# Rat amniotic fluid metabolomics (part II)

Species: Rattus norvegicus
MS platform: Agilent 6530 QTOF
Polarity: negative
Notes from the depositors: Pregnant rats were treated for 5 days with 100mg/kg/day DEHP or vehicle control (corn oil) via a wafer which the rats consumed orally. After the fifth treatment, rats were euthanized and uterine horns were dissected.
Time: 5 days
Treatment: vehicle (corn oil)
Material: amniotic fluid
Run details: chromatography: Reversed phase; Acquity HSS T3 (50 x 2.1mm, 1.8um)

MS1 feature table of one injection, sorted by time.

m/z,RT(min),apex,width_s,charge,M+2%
554.329,22.60,4.0e3,3,1,-
365.245,22.60,2.9e3,3,-,-
309.203,22.60,2.8e3,5,-,-
371.170,22.60,2.3e3,4,-,-
192.928,22.60,2.2e3,13,-,-
375.273,22.60,1.9e3,3,-,-
341.143,22.60,1.3e3,5,-,-
632.350,22.60,1.2e3,3,-,-
439.161,22.60,1.1e3,5,-,-
508.876,22.60,1.1e3,12,-,-
287.223,22.61,1.6e3,6,-,-
341.147,22.61,1.1e3,4,-,-
171.137,22.61,1.0e3,9,-,-
446.904,22.61,9.7e2,11,-,-
863.566,22.62,1.4e3,24,-,-
440.888,22.62,1.3e3,11,-,-
401.289,22.62,1.2e3,2,-,-
431.192,22.62,9.0e2,4,-,-
248.962,22.63,2.4e3,34,-,-
310.930,22.63,2.4e3,23,-,-
455.252,22.63,1.5e3,6,-,-
494.110,22.63,1.3e3,3,-,-
285.245,22.63,1.1e3,4,-,-
182.899,22.63,1.0e3,11,-,-
368.890,22.63,9.8e2,4,-,-
148.934,22.63,9.5e2,5,-,-
502.159,22.63,1.9e3,12,-,-
115.953,22.63,1.5e3,12,-,-
504.154,22.63,1.5e3,16,-,-
512.199,22.63,1.3e3,8,-,-
474.207,22.63,1.1e3,8,-,-
626.320,22.64,4.2e3,2,-,-
587.504,22.64,3.6e3,6,1,-
255.232,22.64,3.4e3,10,1,-
370.243,22.64,3.3e3,26,-,-
766.306,22.64,2.4e3,2,1,-
370.145,22.64,2.2e3,5,-,-
159.946,22.64,2.0e3,8,-,-
834.292,22.64,2.0e3,2,-,-
414.173,22.64,2.0e3,2,-,-
498.188,22.64,1.7e3,11,-,-
315.234,22.64,1.5e3,2,-,-
488.162,22.64,1.5e3,15,-,-
471.161,22.64,1.4e3,3,-,-
391.144,22.64,1.4e3,3,-,-
538.269,22.64,1.4e3,3,-,-
694.312,22.64,1.3e3,3,-,-
215.032,22.64,1.1e3,11,-,-
483.310,22.64,9.1e2,3,-,-
654.308,22.65,4.4e3,4,1,17
548.297,22.65,3.9e3,2,1,-
640.294,22.65,3.5e3,3,1,-
573.491,22.65,2.6e3,6,1,-
508.341,22.65,1.9e3,3,-,-
580.232,22.65,1.6e3,3,-,-
618.375,22.65,1.3e3,4,-,-
764.577,22.65,1.2e3,2,-,-
961.625,22.65,9.1e2,2,-,-
704.338,22.66,2.9e3,3,-,-
341.268,22.66,1.4e3,6,-,-
439.342,22.66,1.4e3,5,-,-
530.327,22.66,1.1e3,3,-,-
467.141,22.67,4.4e3,3,-,-
477.167,22.67,3.4e3,3,-,-
918.585,22.67,2.5e3,2,1,-
593.166,22.67,2.4e3,4,1,-
514.169,22.67,2.2e3,3,-,-
442.183,22.67,2.0e3,2,-,-
440.320,22.67,2.0e3,3,-,-
472.157,22.67,1.8e3,3,-,-
531.198,22.67,1.8e3,3,1,-
473.162,22.67,1.7e3,8,-,-
797.396,22.67,1.5e3,3,-,-
655.133,22.67,1.0e3,5,-,-
738.400,22.68,4.7e3,2,-,-
655.470,22.68,4.1e3,2,1,-
758.415,22.68,4.0e3,3,-,-
759.411,22.68,3.7e3,4,1,-
747.376,22.68,3.4e3,2,-,-
745.442,22.68,3.3e3,2,1,-
299.257,22.68,3.0e3,3,-,-
455.109,22.68,2.8e3,3,-,-
447.152,22.68,2.6e3,3,-,-
807.415,22.68,2.5e3,3,1,-
448.141,22.68,2.2e3,3,-,-
464.204,22.68,2.1e3,3,-,-
482.170,22.68,2.0e3,4,-,-
543.150,22.68,1.4e3,3,1,-
587.146,22.68,1.4e3,4,-,-
813.436,22.68,1.2e3,2,-,-
780.422,22.68,1.1e3,2,-,-
756.430,22.68,1.0e3,3,-,-
661.152,22.68,1.0e3,3,-,-
441.316,22.68,9.8e2,3,-,-
715.419,22.68,3.4e3,3,-,-
733.403,22.68,3.1e3,3,-,-
714.398,22.68,2.7e3,2,-,-
826.596,22.68,2.6e3,3,1,-
721.441,22.68,2.2e3,2,1,-
425.167,22.68,1.5e3,3,-,-
730.396,22.68,1.4e3,3,1,-
446.209,22.68,1.4e3,14,-,-
455.168,22.68,1.3e3,4,-,-
997.660,22.68,1.2e3,2,-,-
444.148,22.68,1.2e3,3,-,-
851.405,22.68,1.1e3,3,-,-
451.163,22.69,4.5e3,3,-,-
735.414,22.69,3.0e3,4,1,39
453.175,22.69,3.0e3,5,-,-
734.414,22.69,2.9e3,3,-,-
422.133,22.69,2.5e3,3,-,-
432.166,22.69,2.4e3,3,-,-
691.421,22.69,2.3e3,3,1,-
431.105,22.69,2.1e3,3,-,-
709.401,22.69,2.0e3,2,-,-
401.290,22.69,1.8e3,4,-,-
490.164,22.69,1.7e3,5,-,-
431.183,22.69,1.6e3,5,-,-
569.165,22.69,1.5e3,4,-,-
690.397,22.69,1.5e3,2,-,-
724.382,22.69,1.1e3,3,-,-
441.134,22.70,3.2e3,3,-,-
439.209,22.70,2.9e3,3,-,-
605.454,22.70,2.6e3,3,-,-
711.413,22.70,2.2e3,3,1,-
710.414,22.70,2.1e3,3,-,-
380.161,22.70,1.9e3,3,-,-
419.316,22.70,1.6e3,6,-,-
701.372,22.70,1.3e3,2,-,-
491.162,22.70,1.2e3,4,-,-
667.418,22.70,1.2e3,2,-,-
563.140,22.70,1.1e3,3,-,-
495.147,22.70,1.1e3,4,-,-
519.151,22.70,9.3e2,3,-,-
631.135,22.70,9.0e2,4,-,-
409.188,22.71,4.0e3,3,-,-
477.178,22.71,3.9e3,3,1,-
325.237,22.71,2.6e3,3,-,-
337.191,22.71,2.3e3,4,-,-
408.159,22.71,1.8e3,3,-,-
398.133,22.71,1.8e3,3,-,-
545.167,22.71,1.3e3,3,-,-
232.915,22.72,1.2e3,7,-,-
431.313,22.72,1.0e3,4,-,-
445.208,22.73,2.2e3,8,-,-
594.378,22.73,1.9e3,5,-,-
469.272,22.73,1.5e3,14,-,-
506.324,22.73,1.1e3,4,-,-
194.925,22.73,9.6e2,6,-,-
433.331,22.73,2.3e3,3,1,-
644.395,22.73,1.6e3,4,-,-
501.321,22.73,1.6e3,3,1,-
440.890,22.73,1.3e3,6,-,-
494.111,22.73,1.1e3,7,-,-
231.932,22.73,9.4e2,14,-,-
119.908,22.74,2.5e3,6,-,-
516.155,22.74,1.9e3,7,-,-
518.154,22.74,1.4e3,6,1,-
508.875,22.74,1.2e3,5,-,-
253.217,22.74,1.1e3,4,-,-
556.335,22.74,1.0e3,6,-,-
104.954,22.74,9.4e2,6,-,-
267.232,22.75,4.5e3,4,-,-
242.943,22.75,4.2e3,7,-,-
164.927,22.75,3.5e3,7,-,-
102.953,22.75,3.0e3,7,-,-
163.898,22.75,2.4e3,6,-,-
310.930,22.75,2.1e3,7,-,-
378.918,22.75,2.1e3,6,-,-
512.201,22.75,1.3e3,5,-,-
165.895,22.75,1.0e3,7,-,-
148.931,22.75,1.0e3,6,-,-
173.925,22.76,2.8e3,6,-,-
129.937,22.76,2.5e3,6,-,-
173.957,22.76,1.7e3,6,-,-
372.901,22.76,1.5e3,6,-,-
421.326,22.76,1.1e3,6,-,-
171.139,22.77,1.3e3,5,-,-
394.290,22.77,1.3e3,14,-,-
802.423,22.77,1.3e3,9,1,-
138.894,22.77,1.3e3,6,-,-
159.948,22.77,9.9e2,7,-,-
414.891,22.77,9.2e2,3,-,-
885.549,22.78,1.7e3,33,-,-
675.536,22.78,1.4e3,7,-,-
477.185,22.78,1.3e3,4,1,-
431.191,22.78,1.2e3,7,-,-
115.954,22.78,9.4e2,6,-,-
398.235,22.78,2.4e3,3,-,-
192.928,22.78,2.2e3,7,-,-
661.523,22.78,1.6e3,3,-,-
467.159,22.78,1.4e3,2,-,-
469.153,22.78,1.1e3,4,-,-
149.918,22.78,9.6e2,5,-,-
504.158,22.79,1.5e3,5,-,-
474.208,22.79,1.3e3,8,-,-
182.900,22.79,1.2e3,6,-,-
299.258,22.80,4.4e3,4,-,-
445.330,22.80,2.0e3,5,1,-
537.416,22.80,1.2e3,6,-,-
